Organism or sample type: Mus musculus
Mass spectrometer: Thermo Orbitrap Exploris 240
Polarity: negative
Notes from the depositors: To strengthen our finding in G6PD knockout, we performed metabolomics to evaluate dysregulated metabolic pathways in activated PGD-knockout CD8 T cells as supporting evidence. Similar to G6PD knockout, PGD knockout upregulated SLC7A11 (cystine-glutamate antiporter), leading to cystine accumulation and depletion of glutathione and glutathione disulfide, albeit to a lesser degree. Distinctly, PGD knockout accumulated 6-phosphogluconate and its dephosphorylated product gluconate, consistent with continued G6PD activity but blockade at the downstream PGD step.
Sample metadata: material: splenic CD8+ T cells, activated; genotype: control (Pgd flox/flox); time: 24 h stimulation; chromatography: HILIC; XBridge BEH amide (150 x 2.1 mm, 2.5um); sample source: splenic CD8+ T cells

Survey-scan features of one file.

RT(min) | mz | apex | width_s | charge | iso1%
7.63 | 236.977 | 3.8e4 | 13 | - | -
7.63 | 220.032 | 3.4e4 | 12 | - | -
7.63 | 261.022 | 3.3e4 | 15 | - | -
7.63 | 296.998 | 2.9e4 | 12 | - | -
7.66 | 188.045 | 3.8e5 | 9 | - | -
7.66 | 97.004 | 2.0e5 | 12 | - | -
7.66 | 214.995 | 1.9e5 | 13 | 1 | 6
7.66 | 337.063 | 1.8e5 | 9 | 1 | 9
7.66 | 193.013 | 1.0e5 | 10 | - | -
7.66 | 114.031 | 6.6e4 | 10 | - | -
7.66 | 359.043 | 5.4e4 | 9 | - | -
7.66 | 315.081 | 4.5e4 | 9 | - | -
7.66 | 381.025 | 4.0e4 | 10 | - | -
7.66 | 299.012 | 3.0e4 | 7 | - | -
7.66 | 263.001 | 3.0e4 | 10 | - | -
7.66 | 154.963 | 2.7e4 | 13 | - | -
7.68 | 225.024 | 4.0e4 | 10 | - | -
7.68 | 202.987 | 3.8e4 | 23 | - | -
7.68 | 181.072 | 3.8e4 | 19 | - | -
7.68 | 245.043 | 3.8e4 | 18 | - | -
7.68 | 195.010 | 3.3e4 | 10 | - | -
7.68 | 182.964 | 3.2e4 | 26 | - | -
7.68 | 324.976 | 2.7e4 | 15 | - | -
7.75 | 89.027 | 2.1e5 | 6 | - | -
7.75 | 180.926 | 4.8e4 | 6 | - | -
7.78 | 188.045 | 5.2e5 | 7 | - | -
7.78 | 132.868 | 4.2e5 | 30 | - | -
7.80 | 116.973 | 6.6e4 | 25 | - | -
7.80 | 146.966 | 3.9e4 | 39 | - | -
7.83 | 123.902 | 3.8e5 | 11 | - | -
7.83 | 168.836 | 2.9e5 | 24 | - | -
7.83 | 187.047 | 1.6e5 | 11 | - | -
7.83 | 136.863 | 1.2e5 | 29 | - | -
7.83 | 204.913 | 6.7e4 | 27 | - | -
7.83 | 324.036 | 3.8e4 | 16 | - | -
7.83 | 89.032 | 3.7e4 | 10 | - | -
7.85 | 159.023 | 1.3e5 | 32 | - | -
7.85 | 180.926 | 6.0e4 | 11 | - | -
7.85 | 89.017 | 4.1e4 | 9 | - | -
7.85 | 222.937 | 3.0e4 | 24 | - | -
7.85 | 226.083 | 2.9e4 | 16 | - | -
7.87 | 91.004 | 3.9e5 | 10 | - | -
7.87 | 89.022 | 2.6e5 | 9 | - | -
7.87 | 187.044 | 1.5e5 | 7 | - | -
7.87 | 89.019 | 9.0e4 | 14 | - | -
7.87 | 186.048 | 3.5e4 | 9 | - | -
7.90 | 294.904 | 4.3e4 | 24 | - | -
7.90 | 171.027 | 4.1e4 | 42 | - | -
7.92 | 112.986 | 6.1e5 | 31 | - | -
7.92 | 123.902 | 3.8e5 | 9 | - | -
7.92 | 246.898 | 5.3e4 | 23 | - | -
7.92 | 172.832 | 4.8e4 | 28 | - | -
7.92 | 162.960 | 3.8e4 | 29 | - | -
7.92 | 118.952 | 3.3e4 | 21 | - | -
7.95 | 228.932 | 9.5e4 | 22 | - | -
7.95 | 129.017 | 8.6e4 | 47 | - | -
7.95 | 84.991 | 7.9e4 | 52 | - | -
7.95 | 328.152 | 3.0e4 | 12 | - | -
7.95 | 244.906 | 3.0e4 | 26 | - | -
7.95 | 171.834 | 2.7e4 | 11 | - | -
7.97 | 144.976 | 3.9e4 | 26 | - | -
7.97 | 157.872 | 2.8e4 | 19 | - | -
7.97 | 122.968 | 2.8e4 | 70 | - | -
7.99 | 227.690 | 1.4e5 | 12 | - | -
7.99 | 119.947 | 5.6e4 | 26 | - | -
7.99 | 146.983 | 4.1e4 | 23 | - | -
7.99 | 117.056 | 3.4e4 | 20 | - | -
8.02 | 190.955 | 8.5e4 | 27 | - | -
8.02 | 186.040 | 2.8e4 | 22 | - | -
8.04 | 132.868 | 5.6e5 | 15 | - | -
8.04 | 223.798 | 2.1e5 | 72 | 1 | 13
8.04 | 155.874 | 7.0e4 | 95 | - | -
8.04 | 182.923 | 3.1e4 | 28 | - | -
8.04 | 263.059 | 3.1e4 | 16 | - | -
8.06 | 222.016 | 9.9e4 | 17 | - | -
8.06 | 121.051 | 7.5e4 | 20 | - | -
8.06 | 102.957 | 7.0e4 | 20 | - | -
8.06 | 190.052 | 4.2e4 | 18 | - | -
8.06 | 186.923 | 4.1e4 | 14 | - | -
8.06 | 479.047 | 3.6e4 | 18 | - | -
8.06 | 92.034 | 3.4e4 | 21 | - | -
8.06 | 159.010 | 2.8e4 | 26 | - | -
8.06 | 669.086 | 2.7e4 | 42 | - | -
8.08 | 187.047 | 3.0e5 | 18 | 1 | 17
8.08 | 218.072 | 2.0e5 | 15 | 1 | 8
8.08 | 273.066 | 1.5e5 | 14 | - | -
8.08 | 251.059 | 1.3e5 | 45 | - | -
8.08 | 179.056 | 9.8e4 | 18 | - | -
8.08 | 167.056 | 5.9e4 | 20 | - | -
8.08 | 243.968 | 5.5e4 | 27 | - | -
8.08 | 275.856 | 5.4e4 | 24 | - | -
8.08 | 165.023 | 5.1e4 | 42 | - | -
8.08 | 86.025 | 4.2e4 | 8 | - | -
8.08 | 217.012 | 4.2e4 | 18 | - | -
8.08 | 89.037 | 4.1e4 | 20 | - | -
8.08 | 203.045 | 3.2e4 | 17 | - | -
8.08 | 208.921 | 3.0e4 | 21 | - | -
8.08 | 88.976 | 2.9e4 | 16 | - | -
8.10 | 188.052 | 2.6e5 | 21 | - | -
8.10 | 134.866 | 1.4e5 | 35 | - | -
8.10 | 186.051 | 4.2e4 | 17 | - | -
8.10 | 223.009 | 4.2e4 | 18 | - | -
8.10 | 269.979 | 4.0e4 | 16 | - | -
8.10 | 197.004 | 4.0e4 | 10 | - | -
8.10 | 191.038 | 3.1e4 | 18 | - | -
8.12 | 201.038 | 4.8e5 | 20 | - | -
8.12 | 227.692 | 3.0e5 | 10 | - | -
8.12 | 157.012 | 1.8e5 | 22 | - | -
8.12 | 89.030 | 9.9e4 | 11 | - | -
8.12 | 223.019 | 8.9e4 | 13 | - | -
8.12 | 307.121 | 8.2e4 | 8 | - | -
8.12 | 127.897 | 6.6e4 | 76 | - | -
8.12 | 91.939 | 4.6e4 | 11 | - | -
8.12 | 147.066 | 4.0e4 | 23 | - | -
8.12 | 114.025 | 3.6e4 | 21 | - | -
8.12 | 341.035 | 3.2e4 | 21 | - | -
8.14 | 355.072 | 1.8e5 | 16 | - | -
8.14 | 115.021 | 1.4e5 | 20 | - | -
8.14 | 165.077 | 9.1e4 | 12 | - | -
8.14 | 86.025 | 6.7e4 | 18 | - | -
8.14 | 431.042 | 5.1e4 | 18 | - | -
8.14 | 423.060 | 5.1e4 | 10 | - | -
8.14 | 256.927 | 5.1e4 | 23 | - | -
8.14 | 146.908 | 5.0e4 | 54 | - | -
8.14 | 330.037 | 3.3e4 | 15 | - | -
8.14 | 218.950 | 3.2e4 | 17 | - | -
8.14 | 391.048 | 3.1e4 | 12 | - | -
8.14 | 154.933 | 2.9e4 | 25 | - | -
8.14 | 165.021 | 2.7e4 | 21 | - | -
8.16 | 87.009 | 3.7e5 | 32 | - | -
8.16 | 71.014 | 2.0e5 | 26 | - | -
8.16 | 270.976 | 1.8e5 | 18 | - | -
8.16 | 180.042 | 1.7e5 | 9 | - | -
8.16 | 129.031 | 1.2e5 | 12 | - | -
8.16 | 192.998 | 9.3e4 | 14 | - | -
8.16 | 140.986 | 7.9e4 | 61 | - | -
8.16 | 307.124 | 7.3e4 | 15 | - | -
8.16 | 214.833 | 7.0e4 | 55 | - | -
8.16 | 235.119 | 5.7e4 | 31 | - | -
8.16 | 409.059 | 5.2e4 | 18 | - | -
8.16 | 162.042 | 3.9e4 | 15 | - | -
8.16 | 217.035 | 3.6e4 | 11 | - | -
8.16 | 203.086 | 3.6e4 | 16 | - | -
8.16 | 463.053 | 3.6e4 | 12 | - | -
8.16 | 289.986 | 3.0e4 | 6 | - | -
8.16 | 159.066 | 2.9e4 | 52 | - | -
8.16 | 190.950 | 2.8e4 | 16 | - | -
8.16 | 211.082 | 2.7e4 | 15 | - | -
8.16 | 423.122 | 2.6e4 | 9 | - | -
8.18 | 91.004 | 6.1e5 | 16 | - | -
8.18 | 132.868 | 5.8e5 | 8 | - | -
8.18 | 123.902 | 5.4e5 | 16 | - | -
8.18 | 373.083 | 3.5e5 | 15 | 1 | 19
8.18 | 685.201 | 2.5e5 | 22 | 1 | 29
8.18 | 221.800 | 1.9e5 | 59 | - | -
8.18 | 88.040 | 1.7e5 | 4 | - | -
8.18 | 293.034 | 1.3e5 | 15 | - | -
8.18 | 331.033 | 1.2e5 | 12 | - | -
8.18 | 379.096 | 1.2e5 | 9 | 1 | 20
8.18 | 458.021 | 1.0e5 | 11 | 1 | 18
8.18 | 176.002 | 7.6e4 | 17 | - | -
8.18 | 308.111 | 6.9e4 | 16 | - | -
8.18 | 222.012 | 6.8e4 | 17 | - | -
8.18 | 287.990 | 5.7e4 | 14 | - | -
8.18 | 395.065 | 5.3e4 | 16 | - | -
8.18 | 313.023 | 5.2e4 | 12 | - | -
8.18 | 259.119 | 4.3e4 | 116 | - | -
8.18 | 707.184 | 4.2e4 | 10 | - | -
8.18 | 287.036 | 3.9e4 | 42 | - | -
8.18 | 218.982 | 3.4e4 | 11 | - | -
8.18 | 309.043 | 3.3e4 | 9 | - | -
8.18 | 232.764 | 3.1e4 | 24 | - | -
8.18 | 158.978 | 2.9e4 | 17 | - | -
8.19 | 130.051 | 5.7e5 | 4 | 1 | 5
8.19 | 351.100 | 5.6e5 | 16 | 1 | 19
8.19 | 202.079 | 3.9e5 | 28 | - | -
8.19 | 227.691 | 2.6e5 | 10 | - | -
8.19 | 177.957 | 1.6e5 | 19 | - | -
8.19 | 235.045 | 1.2e5 | 12 | - | -
8.19 | 125.899 | 1.1e5 | 43 | - | -
8.19 | 273.125 | 1.1e5 | 12 | - | -
8.19 | 298.990 | 1.0e5 | 15 | - | -
8.19 | 174.956 | 8.4e4 | 19 | - | -
8.19 | 263.094 | 7.1e4 | 12 | - | -
8.19 | 212.835 | 6.7e4 | 54 | - | -
8.19 | 287.058 | 5.7e4 | 6 | - | -
8.19 | 463.115 | 4.7e4 | 9 | - | -
8.19 | 211.009 | 4.6e4 | 19 | - | -
8.19 | 329.094 | 3.9e4 | 14 | - | -
8.19 | 356.075 | 3.4e4 | 18 | - | -
8.19 | 138.860 | 2.9e4 | 50 | - | -
8.19 | 146.923 | 2.9e4 | 10 | - | -
8.21 | 203.082 | 3.8e5 | 4 | - | -
8.21 | 89.027 | 3.1e5 | 10 | 1 | 10
8.21 | 229.135 | 2.9e5 | 12 | 1 | 20
8.21 | 163.018 | 1.6e5 | 8 | - | -
8.21 | 142.051 | 1.3e5 | 6 | - | -
8.21 | 201.088 | 1.3e5 | 8 | - | -
8.21 | 441.071 | 1.0e5 | 14 | - | -
8.21 | 179.955 | 7.9e4 | 16 | - | -
8.21 | 116.035 | 7.5e4 | 8 | - | -
8.21 | 190.072 | 6.8e4 | 8 | - | -
8.21 | 218.096 | 6.5e4 | 7 | - | -
8.21 | 217.108 | 4.7e4 | 8 | - | -
8.21 | 703.212 | 4.5e4 | 9 | 1 | 54
8.21 | 196.943 | 3.3e4 | 6 | - | -
8.21 | 157.872 | 3.2e4 | 39 | - | -
8.21 | 218.093 | 3.2e4 | 10 | - | -
8.21 | 453.024 | 3.1e4 | 18 | - | -
8.23 | 132.868 | 5.3e5 | 7 | - | -
8.23 | 316.121 | 3.3e5 | 7 | 1 | 12
8.23 | 155.010 | 1.5e5 | 10 | - | -
8.23 | 243.081 | 1.1e5 | 18 | - | -
8.23 | 111.020 | 7.0e4 | 11 | - | -
8.23 | 570.213 | 4.9e4 | 4 | - | -
8.23 | 190.044 | 4.8e4 | 11 | - | -
8.23 | 277.854 | 4.6e4 | 29 | - | -
8.23 | 227.793 | 4.0e4 | 14 | - | -
8.23 | 389.056 | 3.5e4 | 18 | - | -
8.23 | 200.061 | 3.4e4 | 8 | - | -
8.23 | 188.093 | 3.3e4 | 11 | - | -
8.23 | 472.036 | 3.2e4 | 8 | - | -
8.23 | 248.973 | 2.9e4 | 43 | - | -
8.23 | 234.049 | 2.8e4 | 14 | - | -
8.25 | 103.040 | 3.9e5 | 13 | - | -
8.25 | 254.080 | 3.9e5 | 11 | - | -
8.25 | 201.058 | 2.2e5 | 7 | - | -
8.25 | 286.091 | 1.2e5 | 8 | 1 | 27
8.25 | 256.077 | 9.5e4 | 11 | - | -
8.25 | 315.125 | 8.5e4 | 7 | - | -
8.25 | 276.062 | 5.0e4 | 11 | - | -
8.25 | 172.994 | 3.8e4 | 11 | - | -
8.25 | 308.073 | 2.9e4 | 9 | - | -
8.27 | 88.041 | 5.4e5 | 10 | - | -
8.27 | 240.085 | 9.6e4 | 9 | - | -
8.27 | 353.966 | 7.2e4 | 9 | - | -
8.27 | 509.146 | 7.1e4 | 12 | 2 | 59
8.27 | 188.972 | 6.3e4 | 12 | - | -
8.27 | 351.969 | 6.0e4 | 9 | - | -
8.27 | 114.056 | 3.7e4 | 77 | - | -
8.27 | 355.963 | 3.4e4 | 9 | - | -
8.27 | 435.197 | 3.2e4 | 8 | - | -
8.27 | 445.199 | 3.1e4 | 6 | - | -
8.27 | 168.948 | 3.0e4 | 11 | - | -
8.27 | 268.997 | 2.7e4 | 9 | - | -
8.29 | 281.099 | 3.7e5 | 9 | 1 | 7
8.29 | 119.035 | 1.8e5 | 5 | - | -
8.29 | 322.077 | 7.6e4 | 11 | - | -
8.29 | 219.101 | 4.5e4 | 11 | - | -
8.29 | 392.067 | 4.1e4 | 9 | - | -
8.29 | 146.082 | 4.0e4 | 10 | - | -
8.29 | 364.122 | 3.7e4 | 11 | - | -
8.29 | 226.954 | 3.2e4 | 23 | - | -
8.31 | 218.097 | 1.0e5 | 11 | - | -
8.31 | 218.098 | 9.1e4 | 8 | - | -
8.31 | 300.107 | 6.0e4 | 10 | - | -
8.31 | 194.046 | 5.9e4 | 10 | - | -
8.31 | 184.961 | 3.7e4 | 22 | - | -
8.31 | 220.960 | 2.8e4 | 21 | - | -
8.33 | 127.001 | 3.9e5 | 13 | 1 | 3
8.33 | 115.040 | 1.6e5 | 81 | - | -
8.33 | 182.964 | 5.4e4 | 27 | - | -
8.33 | 271.070 | 3.8e4 | 14 | - | -
8.33 | 146.046 | 3.8e4 | 15 | - | -
8.35 | 216.088 | 2.0e5 | 18 | - | -
8.35 | 370.136 | 1.1e5 | 7 | 1 | 11
8.35 | 187.010 | 5.9e4 | 30 | - | -
8.38 | 173.008 | 3.8e4 | 8 | - | -
8.38 | 331.013 | 2.7e4 | 18 | - | -
8.40 | 147.045 | 4.4e5 | 11 | - | -
8.40 | 225.065 | 6.1e4 | 15 | - | -
8.40 | 152.029 | 5.9e4 | 9 | - | -
8.40 | 285.086 | 4.6e4 | 15 | - | -
8.40 | 214.022 | 3.1e4 | 7 | - | -
8.40 | 180.926 | 2.7e4 | 12 | - | -
8.42 | 134.865 | 4.9e5 | 5 | - | -
8.42 | 101.024 | 2.6e5 | 14 | - | -
8.42 | 136.007 | 1.7e5 | 4 | - | -
8.42 | 232.059 | 4.0e4 | 20 | - | -
8.44 | 94.981 | 5.2e5 | 21 | - | -
8.44 | 132.868 | 4.9e5 | 21 | - | -
8.44 | 160.062 | 1.4e5 | 4 | - | -
8.44 | 204.064 | 4.1e4 | 24 | - | -
8.44 | 340.032 | 3.7e4 | 20 | - | -
8.44 | 345.026 | 3.5e4 | 17 | - | -
8.47 | 123.902 | 4.0e5 | 14 | - | -
8.47 | 217.003 | 2.4e5 | 11 | - | -
8.47 | 148.049 | 4.3e4 | 18 | - | -
8.47 | 222.030 | 3.7e4 | 24 | - | -
8.47 | 299.936 | 3.5e4 | 18 | - | -
8.47 | 297.939 | 3.4e4 | 15 | - | -
8.47 | 355.116 | 3.1e4 | 8 | - | -
8.49 | 134.865 | 5.1e5 | 17 | - | -
8.49 | 127.001 | 3.6e5 | 19 | - | -
8.49 | 212.023 | 1.2e5 | 10 | - | -
8.51 | 160.062 | 3.8e5 | 9 | 1 | 6
8.51 | 74.025 | 3.9e4 | 54 | - | -
8.54 | 246.075 | 7.3e4 | 25 | - | -
8.56 | 144.067 | 1.2e5 | 12 | 1 | 6
8.56 | 116.035 | 6.5e4 | 17 | - | -
8.56 | 142.051 | 4.9e4 | 12 | - | -
8.59 | 116.973 | 5.2e4 | 24 | - | -
8.61 | 176.056 | 4.1e4 | 12 | - | -
8.64 | 102.020 | 4.2e5 | 5 | 1 | 3
8.66 | 75.009 | 1.2e5 | 29 | - | -
8.66 | 144.030 | 1.1e5 | 26 | - | -
8.66 | 162.960 | 2.8e4 | 29 | - | -
8.71 | 126.020 | 6.1e4 | 14 | - | -
8.73 | 99.006 | 1.9e5 | 29 | - | -
8.73 | 188.939 | 1.7e5 | 28 | - | -
8.73 | 228.932 | 7.3e4 | 25 | - | -
8.73 | 204.913 | 6.9e4 | 25 | - | -
8.73 | 270.943 | 4.7e4 | 25 | - | -
8.73 | 246.981 | 4.1e4 | 25 | - | -
8.76 | 134.865 | 5.1e5 | 10 | - | -
8.76 | 172.958 | 2.3e5 | 34 | - | -
8.76 | 136.863 | 1.3e5 | 52 | - | -
8.76 | 204.971 | 9.5e4 | 25 | - | -
8.76 | 181.009 | 9.0e4 | 26 | - | -
8.76 | 100.986 | 3.5e4 | 33 | - | -
8.76 | 283.164 | 3.3e4 | 11 | - | -
8.76 | 166.957 | 2.7e4 | 19 | - | -
8.78 | 157.025 | 2.9e4 | 11 | - | -
8.80 | 112.986 | 3.7e5 | 9 | - | -
8.80 | 123.902 | 3.7e5 | 9 | - | -
8.80 | 211.001 | 1.2e5 | 10 | 1 | 9
8.80 | 255.982 | 9.6e4 | 5 | - | -
8.80 | 182.032 | 5.9e4 | 8 | - | -
8.80 | 130.084 | 2.9e4 | 22 | - | -
8.82 | 132.868 | 4.8e5 | 11 | - | -
8.82 | 272.013 | 2.9e4 | 5 | - | -
8.82 | 207.976 | 2.8e4 | 5 | - | -
8.84 | 317.016 | 5.0e4 | 23 | - | -
8.84 | 180.957 | 4.6e4 | 69 | - | -
8.84 | 263.899 | 4.6e4 | 27 | - | -
8.84 | 217.083 | 3.9e4 | 9 | - | -
8.84 | 183.993 | 3.6e4 | 24 | - | -
8.84 | 198.075 | 3.5e4 | 24 | - | -
8.84 | 297.028 | 2.6e4 | 14 | - | -
8.85 | 227.693 | 5.4e5 | 5 | - | -
8.85 | 227.690 | 5.0e5 | 4 | - | -
8.85 | 306.049 | 9.9e4 | 47 | 1 | 14
8.85 | 225.934 | 7.0e4 | 9 | - | -
8.85 | 227.931 | 3.9e4 | 10 | - | -
8.85 | 261.902 | 3.4e4 | 26 | - | -
8.85 | 417.150 | 3.3e4 | 14 | - | -
8.85 | 368.100 | 3.2e4 | 12 | - | -
8.85 | 293.099 | 3.0e4 | 19 | 1 | 33
8.85 | 361.061 | 2.7e4 | 23 | - | -
8.87 | 311.044 | 1.2e5 | 45 | 1 | 12
8.87 | 73.030 | 1.1e5 | 8 | - | -
8.87 | 320.044 | 9.2e4 | 9 | 1 | 13
8.87 | 382.116 | 7.8e4 | 12 | 1 | 19
8.87 | 213.013 | 6.9e4 | 26 | - | -
8.87 | 641.091 | 6.7e4 | 27 | 1 | 32
8.87 | 424.066 | 3.7e4 | 9 | - | -
8.87 | 408.089 | 2.7e4 | 7 | - | -
8.89 | 121.030 | 4.8e5 | 60 | - | -
8.89 | 581.109 | 2.0e5 | 9 | 1 | 23
8.89 | 295.034 | 1.9e5 | 11 | 1 | 12
8.89 | 129.032 | 1.4e5 | 11 | - | -
8.89 | 227.961 | 1.1e5 | 9 | - | -
8.89 | 446.057 | 1.1e5 | 10 | 1 | 16
8.89 | 732.134 | 6.1e4 | 7 | 1 | 33
8.89 | 241.217 | 5.7e4 | 180 | 1 | 15
8.89 | 597.084 | 5.4e4 | 10 | 1 | 30
8.89 | 488.043 | 3.3e4 | 13 | - | -
8.89 | 315.050 | 3.1e4 | 12 | - | -
8.91 | 430.084 | 5.7e5 | 10 | 1 | 17
8.91 | 685.201 | 2.1e5 | 13 | 1 | 35
8.91 | 202.079 | 1.6e5 | 12 | - | -
8.91 | 667.191 | 3.0e4 | 14 | 1 | 48
8.91 | 132.092 | 2.6e4 | 13 | - | -
8.92 | 362.119 | 1.4e5 | 11 | 1 | 30
8.92 | 196.073 | 1.2e5 | 18 | - | -
8.92 | 509.146 | 7.2e4 | 35 | 2 | 64
8.92 | 196.023 | 5.6e4 | 11 | - | -
8.92 | 236.079 | 4.8e4 | 19 | 1 | 16
8.92 | 256.236 | 4.7e4 | 219 | - | -
8.92 | 116.035 | 4.7e4 | 11 | - | -
8.92 | 370.072 | 3.1e4 | 17 | - | -
8.94 | 302.001 | 2.1e5 | 22 | - | -
8.94 | 227.202 | 1.0e5 | 285 | - | -
8.94 | 344.046 | 9.2e4 | 18 | - | -
8.94 | 130.084 | 4.7e4 | 19 | - | -
8.94 | 297.070 | 4.1e4 | 10 | - | -
8.96 | 301.042 | 2.7e5 | 23 | 1 | 11
8.96 | 452.065 | 8.0e4 | 18 | - | -
8.96 | 337.019 | 4.3e4 | 20 | - | -
8.98 | 233.078 | 3.0e4 | 22 | - | -
9.00 | 323.024 | 8.8e4 | 30 | 1 | 13
9.02 | 112.986 | 3.7e5 | 18 | - | -
9.02 | 165.991 | 3.3e4 | 33 | - | -
9.04 | 150.017 | 3.2e5 | 24 | - | -
9.06 | 243.062 | 3.6e5 | 14 | 1 | 10
9.06 | 76.970 | 8.3e4 | 42 | - | -
9.08 | 232.020 | 2.1e5 | 59 | 1 | 8
9.08 | 185.994 | 1.5e5 | 36 | 1 | 6
9.08 | 105.019 | 4.6e4 | 25 | - | -
9.10 | 171.139 | 2.1e5 | 92 | - | -
